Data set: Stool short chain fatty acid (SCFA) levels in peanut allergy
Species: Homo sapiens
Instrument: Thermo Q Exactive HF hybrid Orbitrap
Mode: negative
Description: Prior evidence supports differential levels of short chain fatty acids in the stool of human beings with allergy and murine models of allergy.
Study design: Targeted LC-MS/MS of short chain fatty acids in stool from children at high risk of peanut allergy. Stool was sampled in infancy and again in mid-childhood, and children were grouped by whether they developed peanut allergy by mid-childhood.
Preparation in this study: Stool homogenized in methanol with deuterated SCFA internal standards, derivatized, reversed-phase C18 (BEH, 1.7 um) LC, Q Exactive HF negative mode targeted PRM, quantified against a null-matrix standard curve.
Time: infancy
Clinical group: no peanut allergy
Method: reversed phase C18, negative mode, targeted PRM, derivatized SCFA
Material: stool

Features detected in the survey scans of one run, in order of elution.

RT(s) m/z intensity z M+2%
344 260.072 7.0e5 1 -
344 409.987 2.4e5 1 -
344 265.064 2.2e5 - -
344 395.160 1.6e5 1 -
344 151.050 8.0e4 - -
344 294.975 5.2e4 - -
344 244.085 5.0e4 - -
344 431.127 4.0e4 - -
344 287.108 7.2e4 - -
344 198.073 5.2e5 1 -
344 341.999 1.6e5 1 -
344 153.052 7.4e4 - -
344 285.093 5.6e4 - -
344 295.044 4.8e4 - -
344 243.082 3.9e5 - -
344 392.141 2.5e5 1 -
344 240.063 2.4e5 - -
344 196.061 1.9e5 - -
344 154.973 1.1e5 - -
344 428.118 1.1e5 - -
344 331.970 4.5e4 - -
344 172.941 3.3e4 - -
345 328.951 3.6e4 - -
345 338.980 1.2e5 1 -
345 154.069 6.3e4 - -
345 299.002 4.3e4 - -
345 194.057 3.5e7 1 -
345 230.034 2.0e6 1 31
345 257.053 4.8e5 1 -
345 196.069 4.4e5 - -
345 262.045 1.4e5 1 -
345 152.046 1.3e5 - -
345 178.025 9.4e4 - -
345 290.948 6.7e4 - -
345 295.983 4.8e4 - -
345 292.946 4.2e4 - -
345 360.132 4.2e4 - -
345 200.083 3.6e4 - -
345 477.974 3.4e4 - -
345 195.054 3.5e5 1 -
345 284.089 1.1e5 - -
345 389.122 7.1e4 1 -
345 291.956 4.5e4 - -
345 425.099 3.9e4 - -
345 232.935 3.8e4 - -
345 215.010 3.6e4 - -
346 206.057 5.5e4 - -
346 330.095 1.7e5 1 -
346 406.968 1.5e5 - -
346 292.025 3.2e4 - -
347 308.051 1.6e5 1 -
347 171.066 3.6e4 - -
347 170.944 8.9e4 - -
347 194.107 6.3e4 - -
347 197.126 5.3e4 - -
347 190.928 3.3e5 - -
347 305.065 3.6e4 - -
348 232.915 1.0e5 - -
348 234.912 4.0e4 - -
348 215.010 3.7e4 - -
348 164.956 3.2e4 - -
350 454.258 3.4e4 1 -
350 226.997 5.2e4 - -
351 157.011 1.1e5 - -
351 194.924 4.9e4 - -
352 349.938 4.9e4 - -
355 401.132 6.0e4 1 -
358 250.047 3.2e4 - -
358 226.997 5.4e4 - -
358 340.090 4.8e4 - -
358 277.095 4.6e4 - -
358 323.100 4.1e4 1 -
360 293.126 1.1e5 1 -
361 339.132 5.8e4 1 -
363 284.089 4.9e4 1 -
365 296.053 6.3e4 - -
365 233.954 2.6e5 1 9
365 178.949 6.4e4 - -
367 353.147 6.0e4 1 -
368 226.997 5.2e4 - -
368 194.924 4.9e4 - -
368 180.923 5.8e4 - -
368 154.014 4.1e4 - -
370 344.110 1.0e6 1 1
370 206.057 2.5e5 1 -
370 298.105 1.7e5 1 -
370 412.098 1.6e5 1 -
370 334.082 1.4e5 1 29
371 361.101 1.2e5 1 -
371 321.114 6.8e4 1 -
371 419.013 5.8e4 1 64
371 238.932 9.0e4 - -
373 226.997 5.1e4 - -
374 257.068 2.9e5 1 -
374 194.924 4.7e4 - -
377 178.948 6.2e4 - -
378 278.115 5.7e4 1 -
378 347.138 4.2e4 - -
378 284.142 1.8e5 1 -
380 205.936 5.4e4 - -
